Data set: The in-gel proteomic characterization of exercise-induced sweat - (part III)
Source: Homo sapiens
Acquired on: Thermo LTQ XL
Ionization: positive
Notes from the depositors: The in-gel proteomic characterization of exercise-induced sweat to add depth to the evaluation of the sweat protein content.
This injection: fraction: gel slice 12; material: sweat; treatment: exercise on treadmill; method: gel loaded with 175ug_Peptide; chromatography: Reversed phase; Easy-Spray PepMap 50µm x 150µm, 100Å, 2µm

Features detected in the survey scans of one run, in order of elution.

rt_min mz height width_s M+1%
15.01 421.004 7.4e3 47 -
15.16 781.825 6.2e3 55 -
15.21 859.804 6.9e3 25 -
15.26 557.831 6.9e3 52 -
15.26 570.827 6.7e3 82 -
15.30 362.853 8.9e3 59 -
15.47 630.783 6.6e3 69 -
15.97 494.849 6.3e3 12 -
16.95 429.089 6.4e3 87 -
17.16 879.418 1.0e4 45 40
17.58 689.252 1.1e4 110 -
17.94 376.887 6.2e3 42 -
17.96 591.232 8.6e3 106 -
18.03 553.277 1.8e4 247 -
18.07 559.294 3.0e4 172 -
18.13 477.280 6.2e3 56 -
18.16 569.250 1.5e4 170 -
18.22 537.312 4.5e4 221 -
18.29 516.334 3.0e4 167 -
18.51 538.316 1.4e4 144 -
18.61 560.298 7.2e3 72 -
18.73 515.330 1.2e5 231 -
19.04 376.887 6.5e3 41 -
19.06 883.391 7.8e3 65 -
19.06 470.874 6.6e3 53 -
20.89 846.444 6.5e3 21 25
21.36 745.396 7.8e3 36 -
21.46 747.372 1.1e4 28 80
21.46 758.363 9.5e3 19 84
22.65 908.449 9.4e3 25 -
22.80 1045.565 4.2e4 91 45
22.80 758.416 2.4e4 93 33
22.80 590.326 1.3e4 80 29
22.80 932.481 1.2e4 100 43
22.80 845.449 8.5e3 91 -
22.80 1067.547 8.4e3 102 -
22.80 484.068 8.2e3 76 -
22.95 1090.533 8.6e3 147 -
22.95 489.278 6.7e3 84 29
22.95 759.376 6.5e3 82 -
23.08 359.168 7.3e3 110 -
23.08 809.441 6.5e3 55 -
23.24 661.363 2.7e4 105 23
23.24 1050.519 2.5e4 77 -
23.24 732.401 1.4e4 59 -
23.24 562.295 1.3e4 71 -
23.24 376.194 9.4e3 116 -
23.74 443.041 4.7e4 137 -
23.74 445.037 7.4e3 129 -
23.74 617.300 6.7e3 41 -
23.74 1150.551 6.3e3 54 -
24.32 1025.473 8.2e3 45 53
24.32 622.298 8.2e3 68 -
24.40 1131.512 1.2e4 68 52
24.40 943.432 8.9e3 103 -
24.40 856.399 7.5e3 59 -
24.66 831.494 2.4e4 100 -
24.66 853.476 7.6e3 59 -
24.96 874.500 2.3e4 70 -
25.24 385.256 2.9e4 79 17
25.24 866.468 2.5e4 58 34
25.24 836.431 1.3e4 58 -
25.24 828.403 1.0e4 36 -
25.39 842.510 6.9e5 58 45
25.39 864.492 9.9e4 58 34
25.39 472.288 8.6e4 70 17
25.39 672.404 5.0e4 79 25
25.39 832.489 4.2e4 45 25
25.39 571.356 3.8e4 79 24
25.39 802.431 2.9e4 88 34
25.39 886.475 2.3e4 58 32
25.39 895.422 1.5e4 62 76
25.39 806.421 1.2e4 36 -
25.39 368.230 1.0e4 106 -
25.39 896.482 6.6e3 86 40
25.54 1023.475 4.2e4 49 46
25.54 686.347 6.5e3 36 -
26.03 359.193 1.7e4 97 14
26.03 725.431 6.2e3 107 -
26.06 743.442 6.3e4 97 31
26.06 475.013 1.0e4 240 -
26.06 870.542 8.1e3 63 53
26.12 1381.651 1.0e4 58 63
26.25 1197.529 2.2e4 58 50
26.25 1068.486 1.4e4 58 -
26.25 446.261 1.1e4 48 -
26.25 939.443 9.0e3 69 62
26.25 691.328 7.9e3 58 -
26.86 861.394 7.4e3 30 109
26.86 965.486 6.2e3 33 -
27.35 691.830 6.2e3 22 -
27.51 1186.757 1.8e4 19 -
27.51 1187.259 1.1e4 28 -
27.51 1581.675 7.5e3 17 69
27.51 1582.006 7.4e3 35 -
27.58 958.532 1.9e4 31 -
27.58 1086.592 1.6e4 41 -
27.58 588.372 1.1e4 31 -
27.58 1186.509 8.2e3 26 133
27.73 1215.635 2.6e4 31 55
27.73 738.397 2.6e4 31 69
27.73 489.303 2.1e4 31 -
27.73 376.220 1.7e4 31 -
27.73 390.203 1.5e4 41 -
27.73 830.474 1.4e4 31 -
27.73 688.388 7.8e3 50 -
27.88 645.368 1.8e4 47 19
27.88 1179.602 1.5e4 47 64
27.88 887.496 1.5e4 37 31
27.88 758.453 1.4e4 37 29
27.88 517.309 1.3e4 56 -
27.88 404.226 1.2e4 47 -
27.88 1016.539 9.5e3 47 52
28.35 1360.832 7.5e3 38 -
28.51 422.156 9.3e3 80 -
28.66 765.365 1.2e4 72 36
29.39 1570.619 6.2e3 18 -
29.83 1360.332 7.9e3 24 -
30.19 779.369 7.1e3 30 39
30.75 659.373 4.0e4 30 31
30.93 404.226 1.1e4 17 -
30.96 517.310 7.9e3 17 -
30.96 702.379 6.3e3 20 -
31.04 1024.567 9.5e3 27 35
31.15 1002.585 5.7e4 29 50
31.15 670.850 9.1e3 13 53
31.26 390.199 1.1e4 36 -
31.35 1109.492 2.9e4 30 58
31.35 537.267 1.3e4 21 -
31.35 1131.474 7.9e3 26 -
31.35 723.347 7.8e3 26 -
31.35 794.384 6.8e3 33 -
31.71 670.850 7.2e3 31 -
31.71 1570.818 7.0e3 61 -
31.86 1006.522 9.7e4 28 45
31.86 1028.504 2.2e4 29 45
31.86 389.182 1.5e4 26 -
31.86 820.421 1.4e4 23 47
31.94 1060.441 8.0e3 20 -
31.94 575.283 6.9e3 20 -
31.94 1044.469 6.9e3 20 63
32.47 1187.518 7.5e3 16 -
32.53 1187.185 8.1e3 12 -
32.59 369.152 9.1e3 22 -
32.68 1570.618 8.1e3 58 -
32.73 988.512 6.4e3 35 -
32.80 581.341 8.7e3 51 -
32.84 870.505 1.1e4 24 23
33.00 1237.602 5.4e4 41 125
33.00 1181.603 3.0e4 31 49
33.00 1080.555 2.3e4 31 -
33.00 692.358 1.8e4 31 23
33.00 1367.704 1.6e4 31 72
33.00 1280.671 1.0e4 39 -
33.00 805.442 9.3e3 29 -
33.00 907.384 8.2e3 41 -
33.00 407.124 7.8e3 50 -
33.00 808.316 6.7e3 58 -
33.16 854.391 3.5e5 29 -
33.16 698.331 1.6e4 39 -
33.16 404.229 9.2e3 29 -
33.16 1570.418 7.2e3 39 -
33.32 1164.592 9.3e3 38 -
33.32 393.298 6.3e3 111 -
33.80 1020.538 1.2e5 37 -
33.80 1042.520 3.0e4 28 -
33.80 389.182 1.6e4 55 -
33.80 688.368 7.7e3 28 -
34.10 1229.604 2.8e4 91 145
34.10 1081.557 7.2e3 36 -
34.72 1106.057 3.3e5 27 -
34.72 480.220 1.4e5 46 -
34.72 1133.018 5.9e4 27 -
34.72 390.188 4.3e4 54 -
34.72 707.384 2.9e4 36 -
34.72 1129.527 2.3e4 73 -
34.72 372.192 1.6e4 37 -
34.72 557.272 1.1e4 27 -
34.72 360.156 1.1e4 73 -
34.72 862.414 1.0e4 55 -
34.72 488.225 7.8e3 55 -
34.87 779.369 1.1e6 45 -
34.87 878.437 9.4e5 45 43
34.87 551.257 4.5e5 45 -
34.87 991.522 2.7e5 45 -
34.87 437.215 2.6e5 45 -
34.87 409.220 2.0e5 55 -
34.87 523.262 1.1e5 55 -
34.87 993.527 3.1e4 45 21
34.87 534.231 2.1e4 55 -
34.87 365.194 1.8e4 45 -
34.87 1421.677 1.6e4 45 -
34.87 418.249 1.6e4 36 -
35.02 442.230 1.5e4 36 -
35.02 687.383 1.4e4 27 -
35.02 789.435 1.0e4 27 -
35.02 551.293 8.6e3 36 -
35.17 1048.544 2.8e4 36 -
35.17 429.214 2.5e4 27 -
35.17 738.378 1.4e4 45 -
